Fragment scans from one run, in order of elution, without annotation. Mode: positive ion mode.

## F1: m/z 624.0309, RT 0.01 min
       m/z   Relative
   393.971         24
   413.976         21
   415.973         21
   455.986         26
   475.993         33
   477.986         51
   540.005        119
   558.013         43
   622.028        999
   624.031         26

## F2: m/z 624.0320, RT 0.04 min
       m/z   Relative
   393.968         26
   455.988         24
   475.991         22
   477.988         50
   540.004        111
   558.015         46
   622.028        999
   624.031         23

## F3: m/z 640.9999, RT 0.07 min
       m/z   Relative
   165.007        107
   282.065         88
   311.948         85
   356.958         93
   366.199        110
   373.940        109
   393.969        150
   439.869        109
   455.988         94
   457.851        101
   473.981         91
   477.967         90
   497.947         93
   504.353        107
   517.993        118
   540.010        205
   542.027         96
   582.025        163
   602.022        999
   603.022        144
   617.978        113
   622.034        105

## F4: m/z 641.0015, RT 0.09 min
       m/z   Relative
   147.954        132
   152.057        141
   160.835        132
   220.006        132
   246.925        156
   268.058        151
   310.998        173
   412.983        149
   429.863        145
   519.011        154
   538.001        160
   562.008        171
   567.858        158
   582.014        242
   583.026        147
   590.505        151
   602.023        999
   603.016        210
   603.478        147
   617.967        154
   622.026        240
   623.993        201

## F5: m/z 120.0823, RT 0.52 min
       m/z   Relative
    91.054        166
    93.068         31
   101.037         28
   102.045        191
   103.054        999
   104.056        196
   105.060         56
   117.056         26
   118.064        140
   120.081        161

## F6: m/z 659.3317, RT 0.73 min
       m/z   Relative
   126.090        999
   171.074        197
   187.106        412
   199.103        194
   228.131        250
   242.151        178
   285.150        552
   286.156        192
   320.153        347
   356.197        256
   386.199        284
   391.184        181
   414.240        204
   437.210        219
   455.225        388
   473.236        403
   508.256        303
   516.280        204
   526.266        330
   544.270        649
   545.274        200
   659.322        446

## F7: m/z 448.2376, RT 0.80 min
       m/z   Relative
   110.069        249
   120.078        376
   129.101        999
   130.050        233
   147.076        418
   157.096        281
   159.112        854
   169.062        233
   169.135        247
   187.112        459
   197.085        235
   197.127        242
   215.135        383
   216.091        270
   226.117        316
   231.101        240
   244.129        609
   246.135        254
   252.121        240
   274.137        281
   278.125        281
   297.186        249

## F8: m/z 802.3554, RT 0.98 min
       m/z   Relative
   171.079        216
   181.080        190
   183.150        324
   185.091        586
   196.064        214
   213.084        391
   235.086        203
   243.111        351
   244.109        212
   326.168        686
   327.181        214
   343.200        303
   379.125        195
   442.150        500
   443.147        267
   454.228        438
   455.221        222
   459.186        193
   460.179        214
   477.198        417
   669.312        235
   802.357        999

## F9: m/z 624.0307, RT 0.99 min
       m/z   Relative
   393.969         23
   475.993         28
   477.989         47
   540.005        113
   558.014         35
   622.028        999
   624.032         30

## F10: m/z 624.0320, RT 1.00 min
       m/z   Relative
   393.970         32
   475.991         23
   477.989         57
   540.005        116
   558.014         41
   622.029        999
   624.032         22

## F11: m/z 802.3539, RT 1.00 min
       m/z   Relative
   183.143        188
   213.085        232
   214.086        274
   217.079        222
   225.085        218
   243.112        210
   326.172        468
   327.126        376
   339.193        334
   344.158        248
   442.150        292
   443.144        190
   454.229        545
   459.184        430
   460.179        298
   477.193        466
   568.275        198
   622.027        248
   652.296        212
   669.312        264
   785.331        318
   802.359        999

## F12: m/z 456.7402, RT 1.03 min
       m/z   Relative
   110.071        999
   129.102        251
   130.084        331
   136.074        223
   143.113        331
   145.090        225
   155.082        276
   166.060        299
   170.107        232
   173.093        228
   175.124        263
   176.123        249
   183.078        219
   198.120        221
   215.118        228
   226.118        221
   237.135        221
   246.144        234
   251.149        508
   349.087        232
   364.144        238
   407.711        221

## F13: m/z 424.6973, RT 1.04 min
       m/z   Relative
   101.069        126
   110.070        157
   120.080        999
   129.100        155
   145.056        233
   158.092        225
   173.060        154
   175.118        254
   191.115        235
   195.078        131
   215.137        132
   255.144        490
   272.167        144
   276.144        136
   288.084        185
   309.141        146
   313.200        170
   331.211        142
   343.212        387
   344.201        122
   354.146        132
   359.131        160

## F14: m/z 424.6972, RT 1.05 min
       m/z   Relative
   110.070        222
   115.089        137
   120.081        999
   121.082        154
   129.063        128
   129.101        429
   140.081        157
   155.078        125
   167.091        141
   175.118        260
   185.100        157
   191.116        217
   198.042        128
   244.089        145
   255.144        337
   256.147        153
   272.167        137
   288.079        170
   295.195        153
   331.215        217
   343.206        155
   359.103        149

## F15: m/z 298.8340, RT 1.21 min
       m/z   Relative
   102.053        212
   103.055        219
   112.085        216
   120.080        999
   129.102        997
   130.088        227
   132.078        234
   139.083        249
   141.102        184
   142.121        214
   143.114        195
   157.098        251
   168.042        184
   186.089        245
   187.141        341
   195.111        300
   221.096        214
   229.155        190
   235.077        173
   240.133        260
   249.119        212
   276.153        177

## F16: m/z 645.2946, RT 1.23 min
       m/z   Relative
   136.063        254
   147.113        316
   183.147        337
   185.091        804
   213.085        999
   215.137        346
   217.076        275
   248.162        244
   300.114        220
   308.157        241
   326.171        380
   360.148        223
   382.778        238
   423.151        247
   425.172        257
   459.164        229
   513.239        244
   519.183        223
   524.202        226
   621.262        383
   622.018        244
   636.277        362

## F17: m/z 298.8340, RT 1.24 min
       m/z   Relative
    89.015        114
   103.052        239
   110.072        182
   113.088        148
   120.080        622
   129.102        999
   130.084        145
   139.084        220
   142.123        227
   143.122        112
   147.112        145
   169.131        247
   187.137        157
   229.153        144
   239.233        124
   240.135        390
   249.121        183
   250.114        115
   258.150        304
   258.250        147
   259.142        136
   259.168        124

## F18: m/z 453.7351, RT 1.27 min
       m/z   Relative
   120.079        999
   129.102        442
   130.081        183
   141.100        177
   147.077        233
   147.109        148
   170.094        166
   175.119        195
   197.100        201
   207.091        174
   207.114        170
   215.140        271
   219.157        228
   227.109        199
   233.163        188
   234.162        186
   239.120        190
   240.103        165
   288.155        185
   323.223        185
   337.146        183
   389.220        161

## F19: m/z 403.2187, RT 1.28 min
       m/z   Relative
   102.055        223
   110.070        491
   115.963        237
   120.081        244
   129.101        677
   130.073        206
   132.106        317
   136.074        244
   159.073        329
   159.108        227
   171.074        259
   173.091        999
   175.115        264
   201.085        523
   204.129        210
   225.099        281
   240.137        300
   286.178        198
   305.183        244
   318.107        218
   326.149        220
   358.988        228

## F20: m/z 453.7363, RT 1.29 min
       m/z   Relative
   101.069        151
   110.072        155
   120.081        999
   129.102        218
   130.085        197
   136.073        232
   204.137        158
   215.133        215
   219.150        144
   233.161        200
   238.154        145
   240.098        275
   241.079        175
   244.130        158
   258.104        166
   268.088        151
   310.151        154
   323.216        208
   334.103        155
   355.158        147
   359.259        143
   372.188        164

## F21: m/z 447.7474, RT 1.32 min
       m/z   Relative
   101.068        196
   110.074        292
   120.079        238
   129.101        552
   130.086        298
   142.121        159
   143.117        169
   147.112        246
   187.108        150
   187.143        999
   189.124        177
   195.075        181
   199.180        207
   215.134        294
   226.077        177
   240.134        256
   244.092        184
   249.123        170
   256.091        166
   258.146        250
   286.147        153
   423.223        165

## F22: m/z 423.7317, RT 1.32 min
       m/z   Relative
   102.053        213
   114.055        106
   120.079        999
   129.104        224
   136.072         97
   141.102        123
   147.112        107
   169.088        111
   173.094        106
   175.116         97
   177.101         93
   178.106         92
   199.077         91
   219.116         96
   230.150        153
   231.114        106
   240.136         93
   248.156         93
   255.139        221
   276.132        146
   277.140         92
   288.134        155

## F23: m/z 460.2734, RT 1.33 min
       m/z   Relative
   102.052        195
   112.085        221
   129.100        183
   136.071        303
   141.101        174
   147.075        465
   147.108        174
   171.115        195
   173.128        334
   185.091        193
   187.144        999
   188.146        178
   193.097        291
   199.109        251
   201.123        191
   203.100        174
   215.136        411
   216.141        207
   217.140        172
   231.100        223
   246.144        482
   291.098        186

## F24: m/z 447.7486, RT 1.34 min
       m/z   Relative
   110.071        337
   120.079        183
   129.102        999
   136.067        140
   142.123        300
   143.116        287
   156.075        151
   159.114        166
   171.073        179
   173.126        205
   175.114        179
   187.142        972
   231.097        221
   240.132        405
   241.113        145
   256.100        138
   258.145        129
   259.158        189
   276.150        222
   369.186        129
   405.217        261
   423.223        181

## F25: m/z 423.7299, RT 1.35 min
       m/z   Relative
   110.069         93
   120.080        999
   121.083        113
   129.102        280
   130.085         83
   136.074        154
   147.079         83
   167.051         90
   167.082         92
   173.096         84
   177.101        109
   185.059         78
   191.119        173
   196.072         99
   205.096        205
   209.091         81
   218.147         97
   243.093        126
   255.141         82
   258.142         90
   313.203         95
   376.251         92

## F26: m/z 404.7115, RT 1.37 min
       m/z   Relative
   110.070        282
   120.080        635
   129.101        999
   130.084        457
   141.101        249
   143.115        312
   147.110        387
   148.061        244
   159.114        294
   171.112        249
   173.094        703
   173.128        579
   174.091        332
   174.132        314
   175.117        276
   185.097        258
   185.163        355
   186.171        294
   187.102        253
   201.119        246
   204.135        310
   229.133        251

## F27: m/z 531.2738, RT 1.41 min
       m/z   Relative
   143.118        265
   145.094        173
   147.116        153
   155.079        188
   157.096        227
   169.059        157
   171.076        373
   171.111        285
   173.091        999
   197.127        157
   229.153        154
   250.097        160
   254.146        239
   260.124        301
   269.124        144
   296.154        179
   325.140        196
   341.180        256
   342.185        165
   391.160        154
   428.037        194
   507.268        139

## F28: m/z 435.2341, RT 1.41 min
       m/z   Relative
   110.073        244
   128.070        309
   129.102        256
   136.077        216
   140.070        647
   141.068        314
   158.084        268
   161.106        247
   173.132        259
   183.148        412
   187.109        307
   203.101        999
   221.108        216
   227.060        232
   227.157        288
   231.095        204
   232.101        228
   244.167        232
   271.113        204
   307.142        211
   313.191        362
   325.186        379

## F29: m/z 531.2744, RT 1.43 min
       m/z   Relative
   101.071        213
   131.086        144
   140.088        153
   143.118        717
   146.099        153
   157.098        332
   161.092        201
   171.077        286
   171.113        431
   173.090        999
   185.093        253
   229.151        318
   254.146        424
   260.125        359
   262.148        144
   272.159        175
   318.136        190
   325.158        151
   341.179        203
   369.151        148
   400.664        146
   455.147        153

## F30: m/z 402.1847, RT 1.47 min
       m/z   Relative
   110.071        291
   115.959        162
   117.959        242
   119.952        154
   120.080        143
   123.044        161
   131.969        138
   136.074        150
   140.078        156
   160.921        138
   169.092        134
   173.093        229
   173.129        999
   175.128        157
   187.148        146
   201.090        173
   201.121        266
   247.932        165
   256.125        157
   295.980        138
   311.938        177
   373.966        150

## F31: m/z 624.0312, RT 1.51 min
       m/z   Relative
   393.970         28
   475.991         30
   477.990         42
   540.005        101
   558.017         37
   622.028        999
   624.031         22

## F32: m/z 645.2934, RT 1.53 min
       m/z   Relative
   125.070        208
   147.112        470
   183.148        436
   185.092        885
   186.091        413
   193.136        230
   196.062        449
   213.086        999
   241.076        242
   248.158        310
   298.178        228
   315.132        217
   326.164        306
   327.128        205
   346.131        269
   359.189        228
   454.227        550
   488.242        226
   506.241        212
   527.191        214
   544.754        233
   645.294        470

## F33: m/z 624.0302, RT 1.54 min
       m/z   Relative
   393.968         23
   413.976         20
   455.985         22
   475.994         27
   477.988         46
   540.004        125
   558.014         38
   622.028        999
   624.032         23

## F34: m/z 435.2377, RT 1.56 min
       m/z   Relative
   129.102        203
   136.075        401
   140.069        278
   147.109        323
   168.061        298
   169.098        272
   173.129        296
   183.148        812
   184.155        172
   185.092        182
   203.102        999
   211.144        219
   231.096        493
   244.166        838
   245.163        205
   271.089        229
   314.187        194
   325.184        295
   326.185        246
   342.180        219
   358.210        228
   396.225        225

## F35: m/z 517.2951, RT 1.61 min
       m/z   Relative
   113.068        130
   136.079        112
   141.068        121
   147.077        625
   157.096        158
   159.075        116
   173.127        201
   185.164        165
   187.103        211
   187.142        165
   201.125        123
   204.139        107
   226.156        203
   246.140        320
   254.149        999
   255.153        237
   257.126        112
   272.161        594
   343.232        167
   395.684        110
   403.187        114
   515.734        120

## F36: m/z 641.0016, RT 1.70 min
       m/z   Relative
   152.057        248
   178.132        181
   226.113        322
   343.167        181
   373.962        218
   397.209        205
   414.691        186
   427.074        189
   455.989        200
   460.226        192
   490.668        186
   517.208        179
   517.998        229
   561.999        229
   569.195        226
   577.840        179
   582.012        352
   592.218        208
   602.018        999
   602.997        240
   622.041        186
   640.995        266

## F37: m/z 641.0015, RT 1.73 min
       m/z   Relative
   141.107        633
   191.066        749
   229.873        553
   288.898        598
   326.166        589
   346.137        553
   375.146        562
   377.057        571
   384.193        758
   396.134        803
   403.969        553
   416.663        562
   432.177        740
   436.458        598
   463.156        580
   487.460        606
   490.272        633
   504.841        598
   550.186        633
   557.621        562
   569.351        678
   602.020        999

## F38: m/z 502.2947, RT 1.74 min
       m/z   Relative
   101.105         83
   141.136        112
   158.089        101
   167.090         88
   169.092        112
   173.056        112
   175.118        145
   185.089        164
   187.144         90
   191.075        114
   197.126         92
   205.116        105
   215.104        171
   215.136        174
   240.127         90
   274.137        123
   306.116         92
   310.173        172
   338.193         88
   429.665         87
   434.269         84
   502.296        999

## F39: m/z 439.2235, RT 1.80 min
       m/z   Relative
   110.071        957
   129.097        269
   136.077        237
   143.117        523
   162.101        317
   166.063        215
   171.114        205
   199.107        589
   215.138        999
   216.140        201
   221.102        694
   227.104        301
   239.111        276
   249.102        256
   267.107        403
   316.171        230
   352.196        220
   354.174        384
   354.671        307
   356.144        686
   357.150        201
   396.150        388

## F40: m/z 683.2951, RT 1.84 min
       m/z   Relative
   129.011        111
   145.062        147
   157.097        143
   198.082        128
   213.107        128
   214.079        135
   216.096        198
   255.110        126
   259.143        116
   287.137        147
   292.128        111
   351.098        102
   360.143        117
   374.160        130
   397.148        104
   397.177        102
   414.177        106
   450.208        105
   518.214        181
   622.022        999
   623.030        268
   683.295        145

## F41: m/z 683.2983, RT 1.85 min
       m/z   Relative
   113.069         77
   163.085         79
   198.084        174
   230.151         68
   232.091        105
   253.116         83
   259.146        107
   287.131         74
   315.162         76
   356.157         90
   360.154        113
   397.164         69
   413.180         75
   430.136         64
   453.158         68
   482.210         85
   495.025         64
   507.221         69
   532.174         69
   622.023        999
   623.029        204
   683.302        129

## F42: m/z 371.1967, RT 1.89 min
       m/z   Relative
    98.022        274
   110.071        400
   129.100        163
   145.097        223
   155.082        310
   156.075        999
   157.077        190
   158.094        204
   159.113        178
   171.111        196
   175.120        175
   199.178        197
   215.137        277
   242.192        201
   252.112        161
   255.145        199
   269.045        185
   276.984        175
   290.001        175
   318.992        165
   351.957        178
   353.966        180

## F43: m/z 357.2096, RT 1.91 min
       m/z   Relative
   114.089        188
   129.099        280
   130.104        168
   136.073        131
   137.080        155
   138.088        157
   143.111        140
   147.113        174
   157.099        155
   159.088        129
   159.112        999
   167.077        149
   169.129        223
   196.145        177
   197.128        240
   200.140        168
   209.089        166
   244.166        771
   294.077        163
   313.206        197
   331.203        252
   351.202        159

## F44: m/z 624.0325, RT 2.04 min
       m/z   Relative
   393.970         34
   455.987         26
   475.991         28
   477.988         51
   540.005        123
   541.005         22
   558.013         50
   622.028        999
   624.032         27

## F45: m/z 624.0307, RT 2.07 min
       m/z   Relative
   393.970         26
   415.971         22
   455.987         27
   475.993         22
   477.989         50
   540.005        116
   541.004         20
   558.015         45
   622.028        999
   624.031         26

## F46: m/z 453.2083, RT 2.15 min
       m/z   Relative
   103.053        105
   110.068        118
   120.080        999
   121.082        128
   129.062         97
   129.098        113
   136.079         85
   137.072         98
   153.072         90
   158.093        153
   175.117        278
   177.102        725
   178.105         91
   212.137        119
   255.143        210
   270.105         99
   272.171        144
   287.143         89
   296.088         99
   341.235        110
   343.211        291
   436.236         98

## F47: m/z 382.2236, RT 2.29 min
       m/z   Relative
   110.072        671
   120.081        309
   129.101        719
   130.093        238
   136.075        277
   156.077        625
   157.098        355
   169.134        457
   173.128        999
   174.131        262
   178.133        280
   183.113        309
   187.077        253
   196.118        265
   197.127        345
   223.155        250
   249.093        258
   295.191        479
   296.057        297
   298.190        253
   313.204        481
   331.216        530

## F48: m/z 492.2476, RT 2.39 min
       m/z   Relative
   101.069        291
   113.070        319
   120.079        645
   129.100        779
   136.076        400
   140.069        297
   161.073        699
   187.144        672
   189.082        376
   197.127        577
   201.118        302
   212.103        378
   215.139        656
   216.096        283
   221.095        427
   223.155        264
   226.155        267
   227.089        354
   254.152        999
   261.157        291
   272.157        305
   334.143        376

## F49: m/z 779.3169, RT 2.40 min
       m/z   Relative
   157.081        357
   199.105        239
   227.103        455
   284.122        264
   301.147        195
   312.158        166
   320.119        193
   355.165        233
   363.151        174
   371.154        231
   403.200        177
   442.192        243
   448.189        181
   460.202        999
   461.206        174
   501.174        210
   546.207        239
   557.222        212
   585.236        179
   674.268        455
   675.269        297
   779.316        590

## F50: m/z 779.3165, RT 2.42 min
       m/z   Relative
   157.084        472
   213.103        270
   227.106        633
   228.107        270
   244.129        289
   284.124        420
   301.147        363
   320.122        510
   355.160        674
   356.160        341
   417.166        232
   442.192        254
   460.204        994
   461.208        489
   478.222        287
   527.216        281
   546.226        349
   603.248        322
   622.033        289
   674.277        860
   675.281        328
   779.321        999

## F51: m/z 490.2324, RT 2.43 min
       m/z   Relative
   102.054        253
   110.072        303
   120.082        428
   129.104        244
   136.078        364
   140.071        451
   143.116        244
   175.119        375
   189.088        255
   199.067        251
   203.100        999
   204.107        310
   215.136        275
   225.099        251
   228.131        246
   231.100        349
   244.160        257
   254.149        382
   255.102        323
   258.138        303
   343.203        253
   420.200        262

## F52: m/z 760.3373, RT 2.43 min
       m/z   Relative
   129.103        659
   175.072        286
   185.093        479
   211.147        214
   213.087        999
   230.150        294
   240.100        220
   249.112        441
   313.131        226
   326.176        359
   339.203        234
   355.153        232
   454.227        371
   478.236        311
   551.256        214
   568.263        282
   602.023        313
   607.295        276
   742.847        261
   751.830        510
   758.365        253
   760.341        939

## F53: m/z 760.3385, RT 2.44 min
       m/z   Relative
   129.102        299
   130.102        202
   147.072        183
   185.092        759
   213.086        999
   230.149        476
   249.106        358
   308.161        306
   326.169        523
   328.180        224
   377.204        356
   443.152        229
   454.229        294
   568.259        265
   687.305        219
   704.313        263
   736.327        228
   739.351        195
   751.288        207
   758.318        200
   758.380        390
   760.341        730

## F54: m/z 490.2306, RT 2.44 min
       m/z   Relative
   102.053        250
   120.081        999
   121.084        192
   129.104        209
   136.073        219
   140.073        251
   175.121        352
   185.092        212
   187.143        186
   191.118        202
   203.101        392
   215.130        240
   230.076        307
   231.098        418
   244.163        307
   255.143        365
   256.144        200
   272.174        249
   288.079        212
   341.106        213
   343.204        195
   420.196        225

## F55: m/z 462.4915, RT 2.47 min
       m/z   Relative
   110.071        670
   120.079        597
   129.065        424
   129.101        999
   130.048        858
   136.073        264
   147.076        264
   169.094        406
   173.127        332
   185.090        349
   197.123        292
   199.106        312
   201.120        305
   209.096        270
   209.137        430
   221.104        468
   245.122        275
   254.126        577
   278.116        283
   296.126        318
   353.186        264
   364.159        277

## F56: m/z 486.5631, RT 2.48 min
       m/z   Relative
   120.080        999
   121.083        105
   127.086         59
   129.067         70
   129.101         91
   155.080         58
   158.091         63
   175.118        165
   177.102        168
   191.117        102
   205.098         71
   219.112         68
   231.112         50
   255.144        343
   272.171        217
   276.132        194
   288.077         85
   326.179         70
   343.208        289
   359.122         76
   458.236        203
   459.238         82

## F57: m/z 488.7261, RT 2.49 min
       m/z   Relative
   120.081        999
   121.084        101
   129.066         62
   140.080         54
   158.093         71
   173.055         63
   175.119        174
   177.102        216
   191.118         62
   205.096         84
   212.142         49
   219.111         57
   244.096         49
   255.144        389
   256.146         74
   272.171        111
   276.133        134
   288.083         98
   326.185         47
   343.209        264
   344.211         91
   458.232        214

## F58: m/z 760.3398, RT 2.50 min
       m/z   Relative
   129.102        529
   148.060        168
   183.148        241
   185.093        768
   196.059        190
   213.087        999
   230.150        299
   231.150        188
   249.108        323
   308.160        183
   326.170        553
   327.130        159
   327.170        163
   339.201        166
   343.196        202
   377.204        254
   454.225        253
   478.245        218
   589.269        202
   751.335        171
   751.813        163
   760.337        859

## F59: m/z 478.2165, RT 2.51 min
       m/z   Relative
   101.069        294
   110.071        723
   129.102        999
   157.097        575
   167.088        301
   173.050        271
   173.128        356
   175.121        358
   184.110        292
   195.080        358
   197.101        297
   208.107        324
   213.091        399
   226.094        283
   226.117        301
   252.099        431
   258.141        349
   279.133        910
   280.135        294
   292.139        700
   293.143        417
   400.202        278

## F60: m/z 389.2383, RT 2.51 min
       m/z   Relative
   110.070        377
   112.088        143
   129.100        151
   140.081        169
   156.076        220
   159.111        366
   169.095        283
   173.129        999
   175.114        149
   176.086        239
   181.093        153
   187.106        165
   195.107        196
   201.122        381
   203.139        347
   204.138        175
   226.120        153
   249.115        171
   275.093        149
   282.182        286
   296.129        167
   309.149        162

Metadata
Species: Mus musculus
Acquired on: maXis
Preparation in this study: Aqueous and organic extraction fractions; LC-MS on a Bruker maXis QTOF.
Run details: extract: aqueous
Study: Mouse dataset
MassIVE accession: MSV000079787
